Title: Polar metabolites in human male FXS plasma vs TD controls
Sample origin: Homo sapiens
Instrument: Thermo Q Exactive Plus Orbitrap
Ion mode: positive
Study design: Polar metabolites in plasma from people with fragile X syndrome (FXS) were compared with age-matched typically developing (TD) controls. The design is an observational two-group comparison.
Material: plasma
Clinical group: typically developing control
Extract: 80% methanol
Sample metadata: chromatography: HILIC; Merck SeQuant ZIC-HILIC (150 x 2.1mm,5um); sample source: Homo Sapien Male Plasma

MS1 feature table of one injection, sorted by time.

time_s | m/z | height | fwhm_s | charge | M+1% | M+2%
400 | 116.079 | 5.7e5 | 13 | - | - | -
400 | 116.062 | 4.7e5 | 10 | - | - | -
400 | 215.139 | 1.6e5 | 17 | - | - | -
400 | 164.107 | 7.6e4 | 6 | - | - | -
401 | 180.102 | 5.8e5 | 17 | - | - | -
401 | 140.068 | 3.9e5 | 24 | - | - | -
401 | 176.128 | 3.3e5 | 14 | - | - | -
401 | 283.132 | 2.9e5 | 16 | - | - | -
401 | 98.060 | 2.5e5 | 21 | - | - | -
401 | 126.091 | 2.3e5 | 19 | - | - | -
401 | 252.048 | 2.1e5 | 24 | - | - | -
401 | 381.079 | 1.9e5 | 16 | - | - | -
401 | 150.091 | 1.7e5 | 17 | - | - | -
401 | 368.166 | 1.6e5 | 10 | - | - | -
401 | 190.050 | 1.1e5 | 11 | - | - | -
401 | 156.149 | 1.0e5 | 61 | - | - | -
401 | 384.143 | 9.2e4 | 9 | - | - | -
403 | 74.079 | 5.6e5 | 14 | - | - | -
403 | 194.048 | 3.7e5 | 14 | - | - | -
403 | 434.176 | 1.1e5 | 10 | - | - | -
403 | 110.080 | 1.0e5 | 13 | - | - | -
403 | 220.093 | 9.7e4 | 13 | - | - | -
404 | 160.034 | 4.1e5 | 17 | - | - | -
404 | 327.158 | 2.3e5 | 14 | - | - | -
404 | 71.063 | 1.6e5 | 13 | - | - | -
404 | 208.108 | 1.3e5 | 59 | - | - | -
404 | 247.106 | 1.3e5 | 46 | - | - | -
404 | 124.041 | 1.1e5 | 20 | - | - | -
404 | 89.071 | 9.2e4 | 54 | - | - | -
406 | 116.064 | 4.8e5 | 14 | - | - | -
406 | 116.112 | 3.5e5 | 14 | - | - | -
406 | 132.149 | 2.0e5 | 73 | - | - | -
406 | 248.069 | 1.7e5 | 17 | - | - | -
406 | 94.065 | 1.5e5 | 77 | - | - | -
406 | 170.106 | 1.3e5 | 17 | - | - | -
406 | 189.160 | 1.2e5 | 46 | - | - | -
406 | 213.171 | 9.8e4 | 11 | - | - | -
406 | 215.094 | 9.4e4 | 33 | - | - | -
406 | 168.102 | 8.4e4 | 13 | - | - | -
407 | 250.093 | 6.0e5 | 67 | - | - | -
407 | 192.113 | 3.5e5 | 37 | - | - | -
407 | 204.113 | 3.5e5 | 17 | - | - | -
407 | 219.134 | 2.8e5 | 23 | - | - | -
407 | 381.180 | 2.5e5 | 13 | - | - | -
407 | 198.112 | 2.3e5 | 24 | - | - | -
407 | 263.123 | 2.2e5 | 28 | - | - | -
407 | 232.040 | 2.1e5 | 36 | - | - | -
407 | 191.186 | 2.0e5 | 34 | - | - | -
407 | 251.054 | 1.7e5 | 68 | - | - | -
407 | 222.123 | 1.7e5 | 26 | - | - | -
407 | 216.123 | 1.5e5 | 37 | - | - | -
407 | 252.134 | 1.5e5 | 19 | - | - | -
407 | 152.037 | 1.2e5 | 10 | - | - | -
407 | 248.233 | 1.1e5 | 17 | - | - | -
407 | 220.108 | 1.0e5 | 13 | - | - | -
407 | 178.097 | 9.6e4 | 14 | - | - | -
407 | 210.112 | 9.0e4 | 13 | - | - | -
407 | 335.091 | 8.3e4 | 10 | - | - | -
407 | 252.191 | 7.2e4 | 11 | - | - | -
409 | 95.049 | 5.6e5 | 11 | - | - | -
409 | 216.113 | 4.5e5 | 21 | 1 | 19 | -
409 | 153.066 | 3.7e5 | 17 | - | - | -
409 | 288.134 | 3.2e5 | 11 | - | - | -
409 | 121.065 | 3.2e5 | 19 | - | - | -
409 | 140.082 | 2.6e5 | 71 | - | - | -
409 | 214.056 | 1.9e5 | 14 | - | - | -
409 | 206.121 | 1.9e5 | 17 | - | - | -
409 | 111.044 | 1.9e5 | 27 | - | - | -
409 | 232.108 | 1.7e5 | 16 | - | - | -
409 | 185.128 | 1.6e5 | 60 | - | - | -
409 | 178.086 | 1.4e5 | 19 | - | - | -
409 | 276.145 | 1.2e5 | 13 | - | - | -
409 | 154.086 | 1.1e5 | 16 | - | - | -
409 | 365.206 | 9.2e4 | 10 | - | - | -
409 | 220.133 | 7.4e4 | 14 | - | - | -
410 | 188.101 | 5.3e5 | 13 | - | - | -
410 | 226.045 | 5.0e5 | 17 | - | - | -
410 | 118.065 | 3.6e5 | 16 | - | - | -
410 | 214.082 | 3.0e5 | 16 | - | - | -
410 | 171.075 | 2.3e5 | 13 | - | - | -
410 | 264.191 | 1.5e5 | 31 | - | - | -
410 | 228.101 | 1.4e5 | 20 | - | - | -
410 | 140.126 | 9.6e4 | 10 | - | - | -
410 | 147.149 | 8.8e4 | 11 | - | - | -
410 | 253.147 | 8.6e4 | 14 | - | - | -
410 | 284.196 | 6.5e4 | 11 | - | - | -
411 | 180.113 | 3.2e5 | 19 | - | - | -
411 | 150.102 | 2.0e5 | 24 | - | - | -
411 | 142.097 | 1.8e5 | 6 | - | - | -
411 | 88.095 | 9.9e4 | 14 | - | - | -
411 | 200.139 | 8.2e4 | 9 | - | - | -
411 | 271.077 | 6.3e4 | 10 | - | - | -
413 | 179.154 | 3.1e5 | 19 | - | - | -
413 | 148.087 | 3.1e5 | 19 | - | - | -
413 | 170.129 | 2.2e5 | 73 | - | - | -
413 | 211.107 | 1.9e5 | 16 | - | - | -
413 | 294.202 | 1.9e5 | 23 | - | - | -
413 | 288.155 | 1.9e5 | 9 | - | - | -
413 | 218.128 | 1.7e5 | 24 | - | - | -
413 | 210.124 | 1.4e5 | 70 | - | - | -
413 | 244.144 | 1.1e5 | 11 | - | - | -
413 | 198.088 | 9.7e4 | 9 | - | - | -
413 | 132.065 | 9.4e4 | 6 | - | - | -
413 | 124.041 | 9.1e4 | 10 | - | - | -
413 | 250.118 | 8.4e4 | 19 | - | - | -
413 | 164.082 | 7.5e4 | 9 | - | - | -
413 | 157.061 | 7.2e4 | 7 | - | - | -
414 | 119.118 | 1.6e5 | 16 | - | - | -
414 | 118.123 | 1.3e5 | 47 | - | - | -
414 | 246.112 | 1.3e5 | 16 | - | - | -
414 | 416.373 | 1.2e5 | 9 | - | - | -
414 | 235.127 | 9.7e4 | 13 | - | - | -
416 | 147.076 | 1.9e5 | 11 | - | - | -
416 | 184.108 | 1.1e5 | 13 | - | - | -
416 | 277.199 | 1.0e5 | 9 | - | - | -
417 | 130.050 | 1.7e5 | 16 | - | - | -
417 | 152.082 | 1.5e5 | 26 | - | - | -
417 | 105.045 | 1.1e5 | 16 | - | - | -
417 | 213.159 | 9.7e4 | 10 | - | - | -
417 | 82.014 | 7.8e4 | 9 | - | - | -
419 | 146.165 | 5.5e5 | 74 | - | - | -
419 | 146.980 | 4.6e5 | 20 | - | - | -
419 | 204.123 | 4.2e5 | 4 | - | - | -
419 | 240.134 | 1.2e5 | 7 | - | - | -
419 | 117.139 | 9.8e4 | 13 | - | - | -
419 | 164.092 | 9.4e4 | 11 | - | - | -
420 | 206.024 | 5.1e5 | 7 | - | - | -
420 | 139.018 | 5.0e5 | 100 | - | - | -
420 | 123.085 | 4.5e5 | 84 | - | - | -
420 | 225.131 | 3.4e5 | 124 | - | - | -
420 | 219.097 | 3.2e5 | 18 | - | - | -
420 | 142.134 | 2.0e5 | 23 | - | - | -
420 | 166.134 | 1.9e5 | 28 | - | - | -
420 | 130.106 | 1.2e5 | 13 | - | - | -
421 | 230.150 | 2.2e5 | 24 | - | - | -
423 | 200.068 | 3.8e5 | 14 | - | - | -
423 | 164.067 | 3.3e5 | 34 | - | - | -
424 | 85.029 | 5.3e5 | 7 | - | - | -
424 | 167.154 | 2.7e5 | 84 | - | - | -
424 | 210.196 | 2.4e5 | 107 | - | - | -
424 | 140.070 | 1.6e5 | 10 | - | - | -
424 | 344.134 | 1.3e5 | 9 | - | - | -
426 | 97.992 | 3.6e5 | 94 | - | - | -
426 | 161.114 | 1.9e5 | 7 | - | - | -
426 | 125.038 | 1.7e5 | 20 | - | - | -
427 | 143.154 | 2.3e5 | 24 | - | - | -
427 | 403.009 | 1.8e5 | 9 | - | - | -
428 | 197.089 | 4.3e5 | 13 | - | - | -
428 | 76.076 | 2.1e5 | 24 | - | - | -
430 | 165.120 | 4.3e5 | 14 | - | - | -
430 | 178.107 | 3.3e5 | 16 | - | - | -
430 | 212.999 | 3.2e5 | 17 | - | - | -
430 | 141.138 | 2.9e5 | 135 | - | - | -
430 | 116.107 | 2.7e5 | 24 | - | - | -
430 | 244.129 | 2.3e5 | 13 | - | - | -
430 | 87.044 | 1.9e5 | 10 | - | - | -
430 | 152.070 | 1.7e5 | 17 | - | - | -
430 | 132.121 | 1.3e5 | 47 | - | - | -
431 | 130.106 | 1.4e5 | 17 | - | - | -
433 | 162.100 | 5.9e5 | 21 | - | - | -
433 | 169.035 | 4.0e5 | 16 | - | - | -
433 | 147.022 | 2.8e5 | 11 | - | - | -
433 | 159.149 | 1.7e5 | 21 | - | - | -
433 | 149.026 | 1.7e5 | 10 | - | - | -
433 | 99.056 | 1.4e5 | 43 | - | - | -
434 | 129.066 | 6.1e5 | 17 | - | - | -
434 | 155.154 | 1.5e5 | 17 | - | - | -
434 | 105.045 | 1.2e5 | 40 | - | - | -
436 | 247.128 | 2.6e5 | 13 | - | - | -
436 | 208.144 | 2.2e5 | 74 | - | - | -
436 | 428.275 | 2.0e5 | 16 | - | - | -
436 | 222.112 | 1.5e5 | 9 | - | - | -
437 | 162.047 | 2.1e5 | 10 | - | - | -
437 | 141.051 | 9.0e4 | 11 | - | - | -
437 | 126.066 | 8.8e4 | 26 | - | - | -
437 | 226.107 | 6.8e4 | 7 | - | - | -
438 | 299.002 | 3.8e5 | 11 | 1 | 20 | 65
438 | 195.106 | 2.8e5 | 58 | - | - | -
438 | 313.069 | 1.2e5 | 7 | - | - | -
438 | 292.009 | 1.1e5 | 10 | - | - | -
438 | 210.112 | 8.2e4 | 37 | - | - | -
438 | 108.045 | 8.2e4 | 13 | - | - | -
440 | 160.060 | 2.3e5 | 16 | - | - | -
440 | 284.196 | 2.2e5 | 20 | - | - | -
440 | 316.190 | 1.6e5 | 9 | - | - | -
440 | 189.087 | 1.4e5 | 17 | - | - | -
440 | 236.089 | 1.2e5 | 11 | - | - | -
440 | 318.987 | 1.2e5 | 10 | - | - | -
440 | 148.060 | 9.5e4 | 10 | - | - | -
440 | 339.264 | 8.9e4 | 7 | - | - | -
440 | 209.128 | 6.7e4 | 13 | - | - | -
441 | 332.982 | 3.9e5 | 9 | - | - | -
441 | 334.979 | 3.8e5 | 9 | - | - | -
441 | 161.165 | 2.7e5 | 46 | - | - | -
441 | 101.108 | 2.6e5 | 81 | - | - | -
441 | 127.050 | 2.0e5 | 13 | - | - | -
441 | 336.977 | 1.8e5 | 10 | - | - | -
441 | 125.107 | 1.7e5 | 37 | - | - | -
441 | 416.373 | 1.5e5 | 20 | - | - | -
441 | 196.060 | 1.4e5 | 7 | - | - | -
441 | 194.093 | 1.3e5 | 34 | - | - | -
441 | 257.074 | 1.2e5 | 9 | - | - | -
441 | 302.087 | 1.1e5 | 9 | - | - | -
441 | 178.098 | 9.7e4 | 16 | - | - | -
441 | 192.138 | 9.1e4 | 21 | - | - | -
441 | 174.102 | 8.5e4 | 26 | - | - | -
441 | 122.096 | 7.3e4 | 16 | - | - | -
441 | 147.149 | 6.3e4 | 10 | - | - | -
441 | 87.056 | 6.2e4 | 23 | - | - | -
443 | 217.081 | 3.3e5 | 13 | - | - | -
443 | 204.087 | 1.6e5 | 38 | - | - | -
443 | 277.199 | 1.4e5 | 28 | - | - | -
443 | 241.154 | 1.3e5 | 43 | - | - | -
443 | 277.089 | 1.0e5 | 9 | - | - | -
443 | 124.897 | 9.3e4 | 10 | - | - | -
443 | 179.081 | 9.2e4 | 33 | - | - | -
443 | 216.113 | 9.2e4 | 17 | - | - | -
443 | 220.133 | 8.0e4 | 26 | - | - | -
443 | 140.107 | 7.3e4 | 14 | - | - | -
443 | 206.129 | 5.4e4 | 17 | - | - | -
444 | 194.085 | 5.2e5 | 37 | - | - | -
444 | 239.139 | 4.2e5 | 38 | 1 | 19 | -
444 | 185.056 | 2.9e5 | 9 | - | - | -
444 | 146.165 | 2.0e5 | 11 | - | - | -
444 | 203.102 | 1.9e5 | 18 | - | - | -
444 | 257.061 | 1.7e5 | 13 | - | - | -
444 | 118.082 | 1.5e5 | 33 | - | - | -
444 | 120.081 | 1.2e5 | 38 | - | - | -
444 | 333.168 | 1.0e5 | 21 | - | - | -
444 | 129.139 | 9.0e4 | 14 | - | - | -
444 | 348.070 | 7.2e4 | 9 | - | - | -
444 | 365.206 | 7.1e4 | 19 | - | - | -
444 | 264.191 | 6.6e4 | 7 | - | - | -
444 | 288.101 | 6.3e4 | 9 | - | - | -
446 | 168.076 | 5.3e5 | 13 | - | - | -
446 | 300.165 | 2.8e5 | 9 | - | - | -
446 | 178.086 | 6.0e4 | 10 | - | - | -
448 | 127.087 | 5.7e5 | 6 | - | - | -
448 | 262.128 | 4.3e5 | 11 | - | - | -
448 | 203.139 | 2.3e5 | 26 | - | - | -
448 | 270.148 | 7.0e4 | 14 | - | - | -
448 | 89.071 | 6.7e4 | 16 | - | - | -
448 | 210.076 | 4.4e4 | 11 | - | - | -
450 | 156.984 | 3.4e5 | 19 | - | - | -
450 | 198.010 | 2.2e5 | 19 | - | - | -
450 | 198.080 | 1.6e5 | 36 | - | - | -
450 | 119.060 | 7.8e4 | 31 | - | - | -
451 | 338.049 | 3.4e5 | 9 | - | - | -
451 | 214.098 | 3.4e5 | 20 | 1 | 25 | -
451 | 713.066 | 2.9e5 | 9 | - | - | -
451 | 446.053 | 2.6e5 | 9 | - | - | -
451 | 711.068 | 2.5e5 | 9 | - | - | -
451 | 340.047 | 2.4e5 | 9 | - | - | -
451 | 715.063 | 2.3e5 | 9 | - | - | -
451 | 499.056 | 2.1e5 | 9 | - | - | -
451 | 444.056 | 2.0e5 | 9 | - | - | -
451 | 501.053 | 1.7e5 | 9 | - | - | -
451 | 177.043 | 1.7e5 | 9 | - | - | -
451 | 165.076 | 1.6e5 | 7 | - | - | -
451 | 336.052 | 1.4e5 | 9 | - | - | -
451 | 183.086 | 1.4e5 | 7 | - | - | -
451 | 179.040 | 1.4e5 | 9 | - | - | -
451 | 717.060 | 1.4e5 | 9 | - | - | -
451 | 285.046 | 1.4e5 | 9 | - | - | -
451 | 448.050 | 1.3e5 | 9 | - | - | -
451 | 129.055 | 1.3e5 | 17 | - | - | -
451 | 393.049 | 1.3e5 | 6 | - | - | -
451 | 111.044 | 1.3e5 | 21 | - | - | -
451 | 709.072 | 1.3e5 | 9 | - | - | -
451 | 342.044 | 1.2e5 | 7 | - | - | -
451 | 283.049 | 1.1e5 | 7 | - | - | -
451 | 391.053 | 1.1e5 | 7 | - | - | -
451 | 119.086 | 9.8e4 | 31 | - | - | -
451 | 119.049 | 9.7e4 | 34 | - | - | -
451 | 287.043 | 9.1e4 | 6 | - | - | -
451 | 83.050 | 8.9e4 | 13 | - | - | -
451 | 450.047 | 8.8e4 | 6 | - | - | -
451 | 127.039 | 8.1e4 | 29 | - | - | -
451 | 242.113 | 7.2e4 | 9 | - | - | -
453 | 215.094 | 1.3e5 | 21 | - | - | -
453 | 497.059 | 1.3e5 | 9 | - | - | -
453 | 158.981 | 1.2e5 | 16 | - | - | -
453 | 200.007 | 9.4e4 | 13 | - | - | -
453 | 287.059 | 9.3e4 | 7 | - | - | -
453 | 147.065 | 8.8e4 | 6 | - | - | -
453 | 184.073 | 8.3e4 | 11 | - | - | -
453 | 503.050 | 7.6e4 | 6 | - | - | -
453 | 400.244 | 5.9e4 | 13 | - | - | -
453 | 165.066 | 4.9e4 | 13 | - | - | -
454 | 212.084 | 2.8e5 | 21 | - | - | -
454 | 213.094 | 1.8e5 | 20 | - | - | -
454 | 118.090 | 1.6e5 | 28 | - | - | -
454 | 269.100 | 1.3e5 | 67 | - | - | -
454 | 212.109 | 1.2e5 | 17 | - | - | -
454 | 176.128 | 7.4e4 | 16 | - | - | -
454 | 141.006 | 6.2e4 | 23 | - | - | -
454 | 206.067 | 4.9e4 | 10 | - | - | -
456 | 282.118 | 5.8e5 | 13 | - | - | -
456 | 134.081 | 5.3e5 | 13 | - | - | -
456 | 137.046 | 3.0e5 | 23 | - | - | -
456 | 234.097 | 2.8e5 | 11 | - | - | -
456 | 248.113 | 2.5e5 | 13 | - | - | -
456 | 274.091 | 2.1e5 | 14 | - | - | -
456 | 185.092 | 1.7e5 | 71 | - | - | -
456 | 216.086 | 1.4e5 | 10 | - | - | -
456 | 228.232 | 1.2e5 | 41 | - | - | -
456 | 151.061 | 1.0e5 | 36 | - | - | -
456 | 138.055 | 9.9e4 | 34 | - | - | -
456 | 270.109 | 9.7e4 | 34 | - | - | -
456 | 171.076 | 8.7e4 | 26 | - | - | -
456 | 177.066 | 8.0e4 | 9 | - | - | -
456 | 479.191 | 7.8e4 | 17 | - | - | -
456 | 183.076 | 7.7e4 | 16 | - | - | -
456 | 258.109 | 6.5e4 | 7 | - | - | -
456 | 112.039 | 6.3e4 | 10 | - | - | -
457 | 120.066 | 5.6e5 | 6 | - | - | -
457 | 155.081 | 2.4e5 | 61 | - | - | -
457 | 209.092 | 1.2e5 | 48 | - | - | -
457 | 152.057 | 1.1e5 | 33 | - | - | -
457 | 136.056 | 6.0e4 | 13 | - | - | -
458 | 205.118 | 2.2e5 | 14 | - | - | -
458 | 80.948 | 1.4e5 | 17 | - | - | -
458 | 164.092 | 1.2e5 | 44 | - | - | -
458 | 158.117 | 9.4e4 | 27 | - | - | -
458 | 182.033 | 8.8e4 | 20 | - | - | -
458 | 198.112 | 7.5e4 | 16 | - | - | -
458 | 157.061 | 7.1e4 | 16 | - | - | -
460 | 176.118 | 3.8e5 | 26 | - | - | -
460 | 139.086 | 3.3e5 | 85 | - | - | -
460 | 150.077 | 3.1e5 | 31 | - | - | -
460 | 247.140 | 2.9e5 | 11 | - | - | -
460 | 167.081 | 2.0e5 | 37 | - | - | -
460 | 137.059 | 2.0e5 | 34 | - | - | -
460 | 284.197 | 1.9e5 | 13 | - | - | -
460 | 230.186 | 1.6e5 | 17 | - | - | -
460 | 212.118 | 1.6e5 | 44 | - | - | -
460 | 159.091 | 1.3e5 | 28 | - | - | -
460 | 316.190 | 1.3e5 | 20 | - | - | -
460 | 310.114 | 1.1e5 | 29 | - | - | -
460 | 119.083 | 9.9e4 | 30 | - | - | -
460 | 72.045 | 9.5e4 | 29 | - | - | -
460 | 304.100 | 9.5e4 | 7 | - | - | -
461 | 115.123 | 5.2e5 | 9 | - | - | -
461 | 263.123 | 3.7e5 | 24 | - | - | -
461 | 197.128 | 3.0e5 | 28 | - | - | -
461 | 192.113 | 3.0e5 | 64 | - | - | -
461 | 183.113 | 2.8e5 | 30 | - | - | -
461 | 191.081 | 1.5e5 | 34 | - | - | -
461 | 270.054 | 1.4e5 | 10 | - | - | -
461 | 118.091 | 1.3e5 | 27 | - | - | -
461 | 428.275 | 1.2e5 | 21 | - | - | -
461 | 296.020 | 1.2e5 | 11 | - | - | -
461 | 140.126 | 1.0e5 | 38 | - | - | -
461 | 234.133 | 9.2e4 | 24 | - | - | -
461 | 351.158 | 7.7e4 | 6 | - | - | -
461 | 208.133 | 7.5e4 | 29 | - | - | -
461 | 186.160 | 7.5e4 | 24 | - | - | -
461 | 206.102 | 6.6e4 | 7 | - | - | -
463 | 187.108 | 2.6e5 | 27 | - | - | -
463 | 227.064 | 1.8e5 | 11 | - | - | -
463 | 175.144 | 1.6e5 | 34 | - | - | -
463 | 121.076 | 1.5e5 | 50 | - | - | -
463 | 193.133 | 1.4e5 | 74 | - | - | -
463 | 222.116 | 1.4e5 | 34 | - | - | -
463 | 128.094 | 7.0e4 | 13 | - | - | -
464 | 89.079 | 4.8e5 | 45 | - | - | -
464 | 158.129 | 4.2e5 | 36 | - | - | -
464 | 89.108 | 3.1e5 | 43 | - | - | -
464 | 153.102 | 3.0e5 | 20 | - | - | -
464 | 175.086 | 1.5e5 | 37 | - | - | -
464 | 286.139 | 1.2e5 | 10 | - | - | -
464 | 127.058 | 9.4e4 | 14 | - | - | -
464 | 200.139 | 9.1e4 | 16 | - | - | -
464 | 170.096 | 8.7e4 | 31 | - | - | -
464 | 201.160 | 8.7e4 | 20 | - | - | -
464 | 307.026 | 7.8e4 | 9 | - | - | -
466 | 151.086 | 4.6e5 | 23 | - | - | -
466 | 170.129 | 4.3e5 | 51 | - | - | -
466 | 267.155 | 3.0e5 | 18 | - | - | -
466 | 201.123 | 2.7e5 | 38 | - | - | -
466 | 133.097 | 2.6e5 | 23 | - | - | -
466 | 182.129 | 2.3e5 | 23 | - | - | -
466 | 110.067 | 2.0e5 | 16 | - | - | -
466 | 167.118 | 1.9e5 | 55 | - | - | -
466 | 119.118 | 1.8e5 | 48 | - | - | -
466 | 385.003 | 1.3e5 | 9 | - | - | -
466 | 135.091 | 1.2e5 | 28 | - | - | -
466 | 130.097 | 1.2e5 | 29 | - | - | -
466 | 143.118 | 1.2e5 | 21 | - | - | -
466 | 142.106 | 1.1e5 | 19 | - | - | -
466 | 416.373 | 1.1e5 | 16 | - | - | -
466 | 199.056 | 9.7e4 | 11 | - | - | -
466 | 948.491 | 9.2e4 | 10 | - | - | -
467 | 365.105 | 3.3e5 | 9 | - | - | -
467 | 206.025 | 2.9e5 | 11 | - | - | -
467 | 169.097 | 2.6e5 | 37 | - | - | -
467 | 124.079 | 2.5e5 | 13 | - | - | -
467 | 158.030 | 1.6e5 | 9 | - | - | -
467 | 198.043 | 1.5e5 | 14 | - | - | -
467 | 153.122 | 1.0e5 | 16 | - | - | -
